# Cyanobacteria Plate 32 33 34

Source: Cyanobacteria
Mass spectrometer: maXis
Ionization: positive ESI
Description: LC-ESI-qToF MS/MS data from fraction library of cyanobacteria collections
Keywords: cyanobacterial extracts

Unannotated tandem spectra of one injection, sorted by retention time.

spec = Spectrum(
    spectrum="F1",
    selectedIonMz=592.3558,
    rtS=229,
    peak_mz=[114.0933,170.1230,181.1222,182.9970,201.0090,242.9837,253.1850,282.9749,289.2743,290.2792,300.9852,327.2179,345.2280,363.2430,516.3508,553.2322,554.2438,571.2390,572.2380,589.3111,592.3598],
    rel_int=[8,6,8,8,9,8,5,6,100,20,9,8,10,5,8,35,7,10,6,9,11]
)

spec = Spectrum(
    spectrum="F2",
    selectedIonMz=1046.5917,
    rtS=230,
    peak_mz=[209.0134,230.9922,244.0479,271.2639,285.2399,289.2741,290.2805,303.2484,311.2566,488.2969,515.2868,516.2873,517.2880,532.3146,533.3158,534.3167,537.2699,538.2747],
    rel_int=[9,5,7,7,6,61,16,5,57,14,12,5,4,76,23,6,100,9]
)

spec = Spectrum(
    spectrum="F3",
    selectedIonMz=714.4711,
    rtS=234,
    peak_mz=[100.0760,109.1007,129.0518,137.0710,184.0486,227.0480,244.0761,276.2302,305.2585,306.2428,362.2675,363.2585,407.2346,408.2389,424.2611,437.2502,442.2724,450.2414,455.2508,468.2567,630.4242,631.4289,648.4417,649.4421,666.4487,684.4698,685.4675,714.4709],
    rel_int=[12,9,7,4,5,12,6,9,5,9,5,5,13,10,15,10,4,11,14,5,10,8,4,12,7,14,7,100]
)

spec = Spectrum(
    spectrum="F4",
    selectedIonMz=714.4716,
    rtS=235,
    peak_mz=[154.1250,165.0890,207.1732,227.0493,277.2328,289.2769,306.2439,407.2368,408.2353,424.2679,425.2619,437.2451,442.2637,450.2440,455.2651,456.2656,496.2798,559.2405,630.4372,631.4443,648.4492,649.4366,650.4430,659.2153,666.4556,667.4562,684.4591,714.4696],
    rel_int=[6,9,9,8,11,14,16,7,6,14,8,6,7,12,8,7,9,7,13,8,14,8,7,6,10,7,9,100]
)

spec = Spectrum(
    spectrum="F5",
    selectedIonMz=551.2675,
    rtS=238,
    peak_mz=[158.1182,162.0510,169.1001,186.1124,187.1152,188.0577,282.9814,327.2188,347.1970,348.2020,366.1546],
    rel_int=[23,7,9,100,16,5,6,6,42,13,6]
)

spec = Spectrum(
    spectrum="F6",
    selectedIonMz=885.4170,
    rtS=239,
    peak_mz=[136.0753,137.0801,195.0221,213.0323,225.0375,227.0493,237.0290,273.0556,291.2310,311.1245,457.2542,467.2298,475.2636,476.2648,485.2463,493.2717,521.2647,529.2968,547.3054,557.2913,575.2987,576.3055,720.3467,721.3452,738.3633,739.3668,868.4030,885.4161],
    rel_int=[64,17,24,32,15,57,17,15,23,57,35,24,44,23,18,23,18,28,22,35,37,17,22,28,32,15,14,100]
)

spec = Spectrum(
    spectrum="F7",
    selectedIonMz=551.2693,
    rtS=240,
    peak_mz=[123.0643,139.0753,158.1155,159.1214,186.1122,187.1143,188.0499,222.9515,271.1950,345.2282,346.2380,347.1976,348.2025,353.2671],
    rel_int=[9,6,26,5,100,20,6,8,6,7,8,45,19,6]
)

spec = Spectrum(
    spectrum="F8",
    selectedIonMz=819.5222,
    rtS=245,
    peak_mz=[180.1041,183.1164,186.1478,188.0575,199.1785,200.1653,201.1208,202.1258,214.1426,228.1597,296.1957,314.2057,327.2266,327.2767,328.2307,341.2429,342.2458,342.3011,343.2455,413.2776,592.3649,606.3884,640.4268,641.4323,791.4479,801.5063,802.5182,803.5037],
    rel_int=[14,5,16,6,5,30,11,5,8,27,11,15,52,5,6,100,26,6,6,8,8,7,57,28,5,8,7,6]
)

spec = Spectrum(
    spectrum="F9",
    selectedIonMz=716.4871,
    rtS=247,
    peak_mz=[201.0693,227.0479,244.0734,407.2401,421.2422,425.2511,438.2772,439.2619,442.2698,482.2629,555.2408,556.2447,644.4485,662.4492,681.4647,698.4738,714.3275,714.4711,716.4860],
    rel_int=[18,6,7,7,6,7,7,4,6,6,14,6,6,6,4,6,100,6,40]
)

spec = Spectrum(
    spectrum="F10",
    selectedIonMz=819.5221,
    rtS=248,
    peak_mz=[173.1263,180.1048,183.1137,186.1494,200.1653,201.1236,201.1684,214.1436,228.1592,229.1639,296.1936,314.2084,315.2010,327.2269,328.2329,341.2428,342.2471,343.2450,385.2853,427.2891,498.2723,527.3475,592.3686,606.3854,640.4260,641.4300,784.4584,819.5141],
    rel_int=[4,11,7,12,29,10,4,15,20,6,6,7,4,57,9,100,19,4,4,6,4,7,5,4,38,16,4,4]
)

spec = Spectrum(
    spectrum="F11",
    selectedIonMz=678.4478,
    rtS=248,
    peak_mz=[128.0703,313.1745,314.2061,384.1809,436.2591,474.2626,475.2564,478.2707,479.2721,480.2642,675.3645,678.4485],
    rel_int=[6,6,5,4,6,6,4,12,10,6,5,100]
)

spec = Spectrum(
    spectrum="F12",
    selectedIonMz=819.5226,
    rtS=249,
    peak_mz=[154.1256,183.1125,186.1476,187.1502,200.1644,201.1243,201.1666,214.1444,228.1600,229.1589,260.1657,282.1805,296.1960,300.1917,314.2066,327.2276,328.2319,341.2434,342.2464,413.2780,527.3438,592.3663,606.3843,640.4279,641.4319,801.5120,815.5071,816.5128],
    rel_int=[5,8,16,5,23,5,7,9,19,5,6,5,5,6,5,47,13,100,14,9,8,7,6,40,8,7,7,7]
)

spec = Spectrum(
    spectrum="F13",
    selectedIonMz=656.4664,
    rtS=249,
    peak_mz=[138.0358,155.0653,181.0424,188.0494,197.0751,198.0759,207.1726,294.2462,361.2348,362.2341,363.2335,378.2574,378.3400,379.2419,379.2935,396.2661,397.2610,404.2396,431.2242,603.4363,620.4491,638.4506,639.4579,640.4573,654.4759,656.4664],
    rel_int=[31,29,10,9,15,7,6,6,27,7,5,6,6,19,9,7,5,8,5,10,8,34,12,5,8,100]
)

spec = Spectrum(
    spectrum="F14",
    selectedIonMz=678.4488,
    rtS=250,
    peak_mz=[134.0981,278.0965,313.1782,337.1010,436.2627,474.2526,478.2699,479.2708,513.3062,676.3641,678.4480],
    rel_int=[3,4,8,3,10,7,15,4,4,3,100]
)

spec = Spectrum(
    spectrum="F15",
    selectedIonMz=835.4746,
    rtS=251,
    peak_mz=[182.1514,183.1135,200.1659,200.2055,214.1375,228.1601,296.1964,300.1928,314.2095,327.2271,328.2381,341.2422,342.2442,427.2936,437.2025,541.3588,550.2800,581.3128,606.3672,606.3989,607.3937,640.4271,641.4230,654.4420,655.4450,815.5232,833.4385,835.4768],
    rel_int=[4,6,26,5,10,13,4,4,12,12,7,73,19,8,6,5,4,5,4,7,8,10,6,26,12,6,5,100]
)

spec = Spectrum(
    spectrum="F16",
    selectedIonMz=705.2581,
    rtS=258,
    peak_mz=[257.1924,350.2120,369.1931,419.2251,421.2431,428.2828,461.2437,506.2632,533.1945,619.3977,627.2192,629.2303,646.2522,655.2184,662.4512,687.2379,701.3765,702.3422,702.4641,703.4841,705.2565],
    rel_int=[10,12,9,16,8,9,8,13,11,9,16,9,10,12,16,8,9,9,15,8,100]
)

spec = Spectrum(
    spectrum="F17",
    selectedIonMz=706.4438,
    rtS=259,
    peak_mz=[256.1901,281.1517,333.2496,350.2081,351.2100,395.2313,419.2303,420.2309,420.2686,428.2896,463.2743,506.2665,575.4404,619.4059,620.4135,627.2179,644.4411,645.4315,646.2538,647.2373,662.4506,663.4583,664.4539,687.2442,704.4171,706.4438],
    rel_int=[3,1,3,3,1,1,6,2,2,2,1,2,2,4,3,1,2,1,3,1,10,2,3,3,3,100]
)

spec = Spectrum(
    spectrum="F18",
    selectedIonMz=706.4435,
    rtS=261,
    peak_mz=[256.1899,316.2235,333.2537,350.2105,419.2377,420.2369,444.2634,445.2699,462.2737,464.2567,506.2672,507.2674,575.4381,591.4169,619.4122,620.4168,628.4542,636.8768,644.4388,655.2017,662.4521,662.5543,663.4528,664.4561,703.4889,706.4418],
    rel_int=[1,1,2,1,5,2,2,1,2,2,3,2,2,1,4,3,1,1,1,1,10,2,5,1,1,100]
)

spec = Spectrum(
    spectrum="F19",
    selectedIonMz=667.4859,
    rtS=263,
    peak_mz=[339.2556,351.2571,425.3012,467.3127,468.3124,469.3159,667.4852],
    rel_int=[3,3,9,10,4,4,100]
)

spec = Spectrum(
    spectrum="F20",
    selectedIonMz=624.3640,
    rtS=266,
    peak_mz=[373.9665,477.9866,520.0156,540.0047,622.0297],
    rel_int=[5,15,5,14,100]
)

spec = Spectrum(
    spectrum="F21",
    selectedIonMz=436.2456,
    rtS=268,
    peak_mz=[119.0726,120.0826,130.0521,134.0956,135.1009,225.0883,225.1133,243.0968,244.1028,261.1126,355.7043,356.2106,381.1890,382.1895,399.1850,436.2443],
    rel_int=[4,5,5,100,11,16,5,7,5,5,12,8,14,5,7,43]
)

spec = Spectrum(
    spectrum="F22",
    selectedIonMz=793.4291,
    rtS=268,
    peak_mz=[308.1958,464.2340,549.2834,581.3169,650.3425,680.3809,682.3915,706.3720,778.4032,790.4322,793.4288],
    rel_int=[7,10,5,8,7,16,7,7,6,5,100]
)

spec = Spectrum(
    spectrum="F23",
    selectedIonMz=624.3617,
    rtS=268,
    peak_mz=[337.1041,393.9711,457.9732,475.9810,540.0093,558.0154,622.0296,622.1238],
    rel_int=[5,6,9,8,11,6,100,15]
)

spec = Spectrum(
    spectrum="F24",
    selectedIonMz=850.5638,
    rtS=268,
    peak_mz=[200.1650,201.1247,228.1592,229.1663,296.1946,314.2074,341.2434,342.2461,343.2516,427.2913,428.2869,541.3614,581.3470,606.3824,607.3916,654.4421,655.4474,656.4451,676.4271,694.4354,816.5428,833.5333,834.5407],
    rel_int=[16,6,11,5,9,10,100,37,5,5,7,4,7,4,4,52,15,5,7,55,5,13,5]
)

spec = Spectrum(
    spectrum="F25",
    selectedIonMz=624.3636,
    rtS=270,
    peak_mz=[265.1099,475.9970,477.9877,540.0063,622.0261],
    rel_int=[7,5,7,11,100]
)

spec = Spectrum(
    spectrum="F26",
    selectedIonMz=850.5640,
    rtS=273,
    peak_mz=[180.0998,183.1127,200.1648,201.1219,228.1599,293.1861,296.1971,314.2084,315.2128,341.2440,342.2471,523.3490,541.3571,581.3560,606.3856,607.3861,654.4441,655.4454,656.4455,694.4377,815.5295,833.5420,834.5460],
    rel_int=[7,4,18,6,15,5,5,10,5,100,28,6,5,9,7,5,36,16,7,53,6,12,6]
)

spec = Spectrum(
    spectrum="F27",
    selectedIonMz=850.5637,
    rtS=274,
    peak_mz=[183.1133,200.1647,201.1697,228.1593,296.1978,314.2062,341.2440,341.2897,342.2456,343.2465,427.2957,541.3606,581.3536,606.3881,654.4426,655.4487,656.4460,676.4189,694.4363,695.4388,815.5320,833.5406,834.5402],
    rel_int=[4,12,6,18,8,8,100,6,19,5,4,4,7,6,45,14,8,5,60,4,7,11,9]
)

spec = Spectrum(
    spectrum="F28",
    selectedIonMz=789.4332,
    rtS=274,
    peak_mz=[154.1226,155.1337,188.0455,196.1716,297.2202,397.1935,550.2747,633.3440,680.3853,681.3647,789.4350],
    rel_int=[17,17,20,22,23,14,16,25,31,18,100]
)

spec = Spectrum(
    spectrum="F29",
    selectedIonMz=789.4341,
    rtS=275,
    peak_mz=[188.0564,190.0639,204.0490,550.2642,581.3067,582.3198,649.3242,680.3829,787.4473,789.4342],
    rel_int=[18,19,11,18,14,12,16,35,12,100]
)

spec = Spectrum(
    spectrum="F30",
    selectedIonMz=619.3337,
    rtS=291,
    peak_mz=[137.0464,139.1135,319.1499,331.9526,393.9735,413.9748,455.9944,475.9895,477.9952,519.2438,540.0012,541.0368,558.0160,602.3134,619.3316],
    rel_int=[42,17,12,19,19,15,18,29,21,17,17,29,17,18,100]
)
